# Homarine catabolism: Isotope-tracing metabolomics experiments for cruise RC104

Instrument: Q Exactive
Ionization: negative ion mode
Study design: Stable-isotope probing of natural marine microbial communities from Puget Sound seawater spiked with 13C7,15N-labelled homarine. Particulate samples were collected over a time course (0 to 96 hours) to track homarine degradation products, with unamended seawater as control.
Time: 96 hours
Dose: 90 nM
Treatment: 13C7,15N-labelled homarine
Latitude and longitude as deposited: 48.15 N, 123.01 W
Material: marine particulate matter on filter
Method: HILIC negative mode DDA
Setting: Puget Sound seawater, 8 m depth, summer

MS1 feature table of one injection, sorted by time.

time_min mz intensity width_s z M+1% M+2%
10.00 145.0608 1.9e4 26 - - -
10.00 130.8964 1.9e4 19 - - -
10.00 216.9418 1.5e4 15 - - -
10.00 154.9653 1.4e4 55 - - -
10.02 61.0165 5.4e4 15 - - -
10.02 116.8923 2.0e4 15 - - -
10.02 286.1883 1.7e4 10 - - -
10.04 215.0320 4.5e4 10 - - -
10.04 198.9536 4.0e4 34 - - -
10.04 259.1296 2.7e4 46 - - -
10.06 61.9981 3.2e4 13 - - -
10.06 135.8936 1.8e4 7 - - -
10.08 311.9116 1.5e4 10 - - -
10.10 169.0079 3.2e4 18 - - -
10.10 212.2365 1.9e4 25 - - -
10.10 205.0822 1.4e4 11 - - -
10.12 61.0362 3.6e4 20 - - -
10.12 155.0139 3.0e4 31 - - -
10.12 248.9154 2.8e4 33 - - -
10.12 239.1396 1.4e4 11 - - -
10.12 224.9712 1.4e4 12 - - -
10.12 61.0098 1.3e4 13 - - -
10.14 79.9560 4.6e4 55 - - -
10.14 175.0715 2.9e4 36 - - -
10.14 118.0034 1.5e4 41 - - -
10.18 99.0186 3.1e4 13 - - -
10.18 304.0337 2.0e4 22 - - -
10.18 146.0812 1.5e4 17 - - -
10.18 136.8796 1.5e4 17 - - -
10.20 116.0026 5.3e4 18 - - -
10.20 136.9902 3.7e4 63 - - -
10.20 214.9364 3.0e4 17 - - -
10.20 216.0983 2.4e4 36 - - -
10.20 247.9403 1.5e4 21 - - -
10.20 254.9382 1.3e4 14 - - -
10.22 212.9390 4.7e4 18 - - -
10.24 107.0350 1.0e5 14 - - -
10.24 246.0568 8.4e4 67 - - -
10.24 136.0504 4.1e4 5 - - -
10.24 107.0238 3.2e4 11 - - -
10.24 196.0738 1.8e4 19 - - -
10.24 66.0084 1.6e4 10 - - -
10.24 99.0074 1.3e4 14 - - -
10.26 145.0509 5.2e4 15 - - -
10.26 169.0080 4.1e4 25 - - -
10.26 164.0376 2.7e4 49 - - -
10.26 157.0505 2.6e4 17 - - -
10.26 252.9412 2.5e4 47 - - -
10.26 147.0665 2.1e4 14 - - -
10.26 185.9487 1.8e4 15 - - -
10.28 108.9185 5.2e4 28 - - -
10.28 187.0967 2.1e4 17 - - -
10.28 156.9899 1.9e4 18 - - -
10.30 116.0026 5.6e4 10 - - -
10.30 127.9422 2.4e4 25 - - -
10.30 169.8341 2.2e4 10 - - -
10.32 163.0269 3.7e4 12 - - -
10.32 183.9507 1.3e4 13 - - -
10.35 96.9525 2.4e4 21 - - -
10.35 248.9789 2.0e4 26 - - -
10.35 125.0344 1.9e4 15 - - -
10.35 165.0240 1.9e4 14 - - -
10.35 464.9858 1.9e4 29 - - -
10.35 186.0777 1.6e4 14 - - -
10.37 105.0180 4.8e4 62 - - -
10.37 168.0156 3.5e4 56 - - -
10.37 196.0642 2.4e4 69 - - -
10.37 110.9156 1.6e4 25 - - -
10.39 308.0849 4.8e4 16 - - -
10.39 112.9843 4.4e4 72 - - -
10.39 193.9783 4.0e4 27 - - -
10.39 460.9920 1.4e4 14 - - -
10.41 61.1150 9.1e4 10 - - -
10.41 234.1342 3.9e4 15 - - -
10.41 159.0764 2.3e4 20 - - -
10.41 96.7222 2.3e4 25 - - -
10.41 167.0470 2.2e4 16 - - -
10.43 136.0321 7.8e4 21 - - -
10.43 175.0602 6.1e4 19 - - -
10.43 117.9997 4.4e4 62 - - -
10.43 130.9561 4.3e4 53 - - -
10.43 119.0337 2.3e4 15 - - -
10.43 61.0037 1.6e4 22 - - -
10.43 61.0101 1.4e4 12 - - -
10.43 205.0823 1.4e4 16 - - -
10.46 306.0878 6.1e4 15 - - -
10.46 110.8977 3.8e4 64 - - -
10.46 141.0182 1.9e4 40 - - -
10.46 186.8818 1.3e4 10 - - -
10.47 125.9451 6.6e4 33 - - -
10.47 144.9688 4.7e4 31 - - -
10.47 130.0497 3.4e4 59 - - -
10.47 267.0125 1.9e4 13 - - -
10.47 228.0694 1.8e4 12 - - -
10.49 123.9481 7.5e4 26 - - -
10.49 116.0026 6.4e4 13 - - -
10.49 195.9754 5.4e4 25 - - -
10.49 106.9214 3.4e4 36 - - -
10.49 91.9654 2.7e4 28 - - -
10.49 185.0214 2.3e4 17 - - -
10.49 328.1683 1.8e4 63 - - -
10.52 335.0169 2.3e4 11 - - -
10.52 255.0968 1.7e4 18 - - -
10.52 61.9780 1.4e4 27 - - -
10.54 108.9006 6.0e4 64 - - -
10.54 142.0498 2.4e4 36 - - -
10.54 95.9564 1.8e4 43 - - -
10.54 137.0334 1.7e4 32 - - -
10.54 173.0810 1.4e4 22 - - -
10.56 168.0093 2.4e4 62 - - -
10.56 333.0189 2.1e4 11 - - -
10.56 347.0155 2.0e4 22 - - -
10.56 130.9950 1.8e4 43 - - -
10.58 96.9208 9.6e4 33 - - -
10.58 197.9724 3.2e4 31 - - -
10.58 316.0883 2.9e4 19 - - -
10.58 99.0186 2.5e4 14 - - -
10.58 95.9845 2.5e4 53 - - -
10.58 112.9980 2.1e4 71 - - -
10.58 210.0588 1.5e4 19 - - -
10.60 250.0484 6.4e4 55 - - -
10.60 145.0494 6.1e4 49 - - -
10.60 171.8311 5.2e4 15 - - -
10.60 80.9736 2.0e4 37 - - -
10.60 349.0125 1.6e4 7 - - -
10.62 382.9920 2.6e4 14 - - -
10.62 187.0604 2.0e4 24 - - -
10.62 171.0048 1.7e4 8 - - -
10.62 224.9712 1.6e4 20 - - -
10.62 133.0315 1.3e4 30 - - -
10.64 61.1150 1.1e5 12 - - -
10.64 247.0400 5.6e4 20 - - -
10.64 384.9893 2.5e4 21 - - -
10.64 97.2155 2.5e4 30 - - -
10.64 96.0078 2.1e4 18 - - -
10.64 125.0344 1.8e4 28 - - -
10.65 92.0241 9.7e4 5 - - -
10.65 132.0555 9.5e4 12 - - -
10.65 131.0352 7.3e4 6 - - -
10.65 91.0288 6.5e4 7 - - -
10.65 65.0132 6.4e4 12 - - -
10.65 134.0348 5.6e4 5 - - -
10.65 120.0555 5.5e4 7 - - -
10.65 181.0709 5.4e4 19 - - -
10.65 133.0507 5.4e4 14 - - -
10.65 136.0505 5.4e4 9 - - -
10.65 63.9912 5.3e4 67 - - -
10.65 122.0347 5.2e4 5 - - -
10.65 163.0616 4.9e4 6 - - -
10.65 130.0399 4.8e4 6 - - -
10.65 93.0081 4.4e4 8 - - -
10.65 121.0507 4.4e4 7 - - -
10.65 148.0506 4.2e4 18 - - -
10.65 68.0129 4.0e4 19 - - -
10.65 171.0666 4.0e4 5 - - -
10.65 159.0657 3.8e4 9 - - -
10.65 157.0511 3.5e4 12 - - -
10.65 186.0777 3.4e4 9 - - -
10.65 147.0665 3.0e4 14 - - -
10.65 118.0398 2.9e4 17 - - -
10.65 311.0387 2.4e4 13 - - -
10.65 90.0084 2.3e4 10 - - -
10.65 132.9531 2.1e4 44 - - -
10.65 61.9902 1.9e4 12 - - -
10.65 86.0234 1.7e4 25 - - -
10.65 96.9105 1.3e4 12 - - -
10.67 96.9208 9.4e4 12 - - -
10.67 169.0079 4.8e4 11 - - -
10.67 131.0338 4.3e4 30 - - -
10.67 96.9531 2.8e4 21 - - -
10.67 61.0015 2.2e4 12 - - -
10.67 129.0909 1.7e4 14 - - -
10.69 61.0166 8.0e4 8 - - -
10.69 116.0340 4.1e4 53 - - -
10.69 136.8607 3.0e4 19 - - -
10.69 102.0183 2.6e4 42 - - -
10.69 97.9727 2.0e4 56 - - -
10.69 304.0338 1.9e4 17 - - -
10.72 116.0026 5.6e4 25 - - -
10.72 150.0478 2.3e4 8 - - -
10.72 108.0190 1.7e4 24 - - -
10.72 138.0184 1.6e4 26 - - -
10.72 208.8421 1.6e4 10 - - -
10.73 74.0234 1.9e4 24 - - -
10.75 201.0761 2.9e4 12 - - -
10.75 96.9859 2.5e4 23 - - -
10.75 132.0291 1.8e4 14 - - -
10.75 152.8827 1.3e4 20 - - -
10.77 120.0554 4.0e4 5 - - -
10.77 159.0667 2.6e4 11 - - -
10.77 211.9760 2.0e4 29 - - -
10.79 96.9595 3.4e4 13 - - -
10.79 293.1757 2.2e4 56 - - -
10.81 155.0202 6.4e4 61 - - -
10.81 62.9840 3.3e4 31 - - -
10.81 97.0190 1.5e4 16 - - -
10.83 128.0341 5.2e4 40 - - -
10.83 247.9404 3.6e4 15 - - -
10.83 96.7223 2.4e4 17 - - -
10.83 224.9586 2.0e4 27 - - -
10.83 215.9931 1.9e4 70 - - -
10.83 91.0387 1.4e4 16 - - -
10.85 61.1150 8.8e4 12 - - -
10.85 155.0163 2.2e4 26 - - -
10.85 174.8280 2.0e4 25 - - -
10.85 339.9666 2.0e4 20 - - -
10.85 260.9356 2.0e4 28 - - -
10.85 286.9118 1.6e4 13 - - -
10.87 152.9468 1.9e4 10 - - -
10.87 98.9476 1.5e4 17 - - -
10.87 65.9972 1.5e4 6 - - -
10.87 140.9181 1.5e4 9 - - -
10.87 80.9736 1.3e4 14 - - -
10.89 344.0398 2.8e4 39 - - -
10.89 128.9980 2.2e4 19 - - -
10.89 354.9432 1.5e4 20 - - -
10.91 171.8309 5.0e4 11 - - -
10.91 273.1203 2.1e4 42 - - -
10.91 304.9984 2.0e4 8 - - -
10.91 211.9761 1.7e4 7 - - -
10.91 436.8824 1.6e4 11 - - -
10.91 174.0762 1.5e4 29 - - -
10.91 92.0492 1.4e4 35 - - -
10.93 396.9116 4.5e4 21 1 29 -
10.93 606.9852 3.8e4 16 - - -
10.93 211.9633 2.8e4 12 - - -
10.93 171.0054 2.7e4 11 - - -
10.93 61.0255 2.2e4 43 - - -
10.93 262.9327 2.0e4 21 - - -
10.93 156.0211 1.9e4 57 - - -
10.93 644.9595 1.9e4 16 - - -
10.93 232.0935 1.6e4 38 - - -
10.95 61.0360 4.5e4 41 - - -
10.95 166.8341 4.0e4 18 - - -
10.95 303.0016 3.7e4 28 - - -
10.95 342.9600 3.1e4 27 - - -
10.95 249.9375 2.4e4 25 - - -
10.95 491.0938 1.6e4 8 - - -
10.97 96.9208 8.5e4 22 - - -
10.97 302.9890 7.1e4 22 - - -
10.97 184.0065 5.1e4 76 - - -
10.97 97.0184 4.0e4 5 - - -
10.97 277.0926 3.4e4 21 - - -
10.97 304.9862 3.3e4 24 - - -
10.97 96.9859 3.2e4 36 - - -
10.97 61.9980 3.1e4 78 - - -
10.97 267.0124 2.9e4 16 - - -
10.97 434.8852 2.0e4 17 - - -
10.97 62.0126 1.9e4 18 - - -
10.97 167.0777 1.6e4 16 - - -
10.97 642.9623 1.5e4 15 - - -
10.97 123.6519 1.5e4 26 - - -
10.99 398.9087 6.9e4 17 1 30 50
10.99 148.8627 6.5e4 62 - - -
10.99 608.9825 4.4e4 14 1 32 -
10.99 96.9181 4.3e4 24 - - -
10.99 157.0608 3.0e4 17 - - -
10.99 172.0718 2.3e4 12 - - -
10.99 98.9476 1.6e4 8 - - -
10.99 432.8878 1.4e4 7 - - -
11.01 200.9998 2.3e4 14 - - -
11.01 99.0186 1.8e4 9 - - -
11.01 212.0183 1.7e4 11 - - -
11.01 168.8837 1.4e4 22 - - -
11.03 118.0496 5.4e4 13 - - -
11.03 345.1300 3.6e4 13 - - -
11.03 130.8964 2.8e4 63 - - -
11.03 165.0395 2.4e4 22 - - -
11.03 211.2789 2.2e4 57 - - -
11.03 201.8014 1.3e4 15 - - -
11.04 100.9697 5.3e4 52 - - -
11.04 157.0096 4.6e4 16 - - -
11.04 160.0605 4.1e4 19 - - -
11.04 181.9650 2.5e4 29 - - -
11.04 192.9752 2.4e4 20 - - -
11.04 116.9164 2.3e4 13 - - -
11.04 185.0214 1.9e4 14 - - -
11.06 228.9521 3.9e4 21 - - -
11.06 131.0351 3.8e4 6 - - -
11.06 96.7222 2.5e4 17 - - -
11.06 171.0660 2.4e4 13 - - -
11.06 157.0510 2.3e4 16 - - -
11.06 105.0445 1.4e4 9 - - -
11.06 147.0665 1.3e4 11 - - -
11.06 157.0860 1.3e4 9 - - -
11.09 61.1149 9.0e4 13 - - -
11.09 236.1135 8.6e4 16 - - -
11.09 312.1298 5.3e4 13 - - -
11.09 96.9531 3.9e4 23 - - -
11.09 96.9507 2.9e4 21 - - -
11.09 188.8470 2.5e4 37 - - -
11.09 597.2409 2.4e4 21 - - -
11.11 288.1032 6.1e4 16 - - -
11.11 217.9296 6.0e4 25 - - -
11.11 230.9493 4.6e4 17 - - -
11.11 72.9918 2.3e4 53 - - -
11.11 137.0334 2.1e4 48 - - -
11.13 111.9255 1.0e5 32 - - -
11.13 224.8114 6.0e4 13 - - -
11.13 208.8423 2.3e4 25 - - -
11.13 240.7891 1.7e4 17 - - -
11.13 227.8092 1.7e4 12 - - -
11.13 190.8442 1.5e4 18 - - -
11.13 147.0288 1.4e4 13 - - -
11.15 137.9438 2.3e4 27 - - -
11.15 211.2785 2.3e4 6 - - -
11.16 168.9155 4.6e4 15 - - -
11.16 186.8818 4.1e4 20 - - -
11.16 212.8612 2.6e4 25 - - -
11.16 160.9049 2.3e4 26 - - -
11.16 228.8057 2.1e4 19 - - -
11.16 161.9018 2.1e4 33 - - -
11.16 61.0049 1.8e4 39 - - -
11.16 170.8808 1.7e4 30 - - -
11.16 168.8837 1.6e4 12 - - -
11.16 171.9135 1.6e4 12 - - -
11.16 186.8499 1.5e4 27 - - -
11.18 226.8085 5.5e4 10 - - -
11.18 170.9127 4.1e4 20 - - -
11.18 321.0491 2.5e4 40 - - -
11.18 190.8762 2.3e4 13 - - -
11.18 118.9505 1.9e4 35 - - -
11.18 189.8797 1.6e4 18 - - -
11.18 225.8121 1.3e4 8 - - -
11.20 115.0387 3.9e4 6 - - -
11.20 206.8452 3.6e4 18 - - -
11.20 214.8585 2.5e4 34 - - -
11.20 99.0183 2.4e4 13 - - -
11.20 96.7223 2.0e4 7 - - -
11.20 115.9197 1.7e4 61 - - -
11.22 188.8790 4.6e4 20 - - -
11.22 222.8143 3.6e4 16 - - -
11.22 184.8933 2.6e4 23 - - -
11.22 172.9100 1.8e4 30 - - -
11.24 158.9079 1.1e5 34 - - -
11.24 110.9332 6.6e4 38 - - -
11.24 219.9266 5.6e4 27 - - -
11.24 166.8357 3.7e4 13 - - -
11.24 96.9863 2.2e4 14 - - -
11.24 169.9164 1.6e4 11 - - -
11.24 150.9175 1.4e4 7 - - -
11.24 179.0553 1.3e4 27 - - -
11.26 170.9127 3.8e4 8 - - -
11.26 152.9467 3.5e4 12 - - -
11.26 174.8281 3.4e4 16 - - -
11.26 204.8480 2.9e4 20 - - -
11.26 95.9564 2.8e4 33 - - -
11.26 312.9082 1.9e4 16 - - -
11.26 61.9838 1.5e4 28 - - -
11.28 166.8341 5.3e4 17 - - -
11.28 168.9156 4.6e4 9 - - -
11.28 330.0607 2.5e4 35 - - -
11.28 164.8368 2.3e4 23 - - -
11.28 76.9576 2.2e4 34 - - -
11.28 61.0016 2.1e4 20 - - -
11.28 140.9181 2.0e4 27 - - -
11.30 171.8310 5.3e4 21 - - -
11.30 118.0497 4.5e4 24 - - -
11.30 116.9586 3.4e4 15 - - -
11.30 243.0983 3.3e4 16 - - -
11.30 173.8281 3.2e4 12 - - -
11.30 168.8311 2.5e4 18 - - -
11.30 193.0168 2.4e4 15 - - -
11.30 186.9238 2.3e4 13 - - -
11.30 163.8384 1.9e4 14 - - -
11.30 186.8904 1.9e4 16 - - -
11.30 135.8936 1.6e4 12 - - -
11.30 185.0447 1.5e4 17 - - -
11.32 74.9606 4.6e4 56 - - -
11.32 163.0425 4.1e4 15 - - -
11.32 174.8262 2.7e4 20 - - -
11.32 161.8413 2.5e4 23 - - -
11.32 157.0505 1.9e4 6 - - -
11.32 153.8676 1.6e4 13 - - -
11.32 228.9039 1.5e4 9 - - -
11.32 226.9067 1.3e4 13 - - -
11.35 136.8620 1.0e5 56 - - -
11.35 242.0795 1.0e5 11 - - -
11.35 209.9483 6.9e4 6 - - -
11.35 174.8281 5.2e4 6 - - -
11.35 158.8457 3.9e4 18 - - -
11.35 201.8014 2.6e4 12 - - -
11.35 248.9729 2.5e4 32 - - -
11.35 181.9651 2.4e4 8 - - -
11.35 119.9457 1.6e4 13 - - -
11.35 208.9406 1.3e4 11 - - -
11.37 115.0388 6.0e4 20 - - -
11.37 150.9494 5.5e4 19 - - -
11.37 218.0325 4.8e4 22 - - -
11.37 166.9270 4.2e4 11 - - -
11.37 172.8312 4.0e4 11 - - -
11.37 176.8252 2.2e4 6 - - -
11.37 96.0077 2.1e4 45 - - -
11.37 138.8590 2.1e4 23 - - -
11.37 193.8148 2.0e4 6 - - -
11.37 159.0659 1.8e4 17 - - -
11.38 214.0810 9.8e4 38 - - -
11.38 210.9311 3.2e4 17 - - -
11.38 228.0637 3.0e4 14 - - -
11.38 94.9628 2.5e4 20 - - -
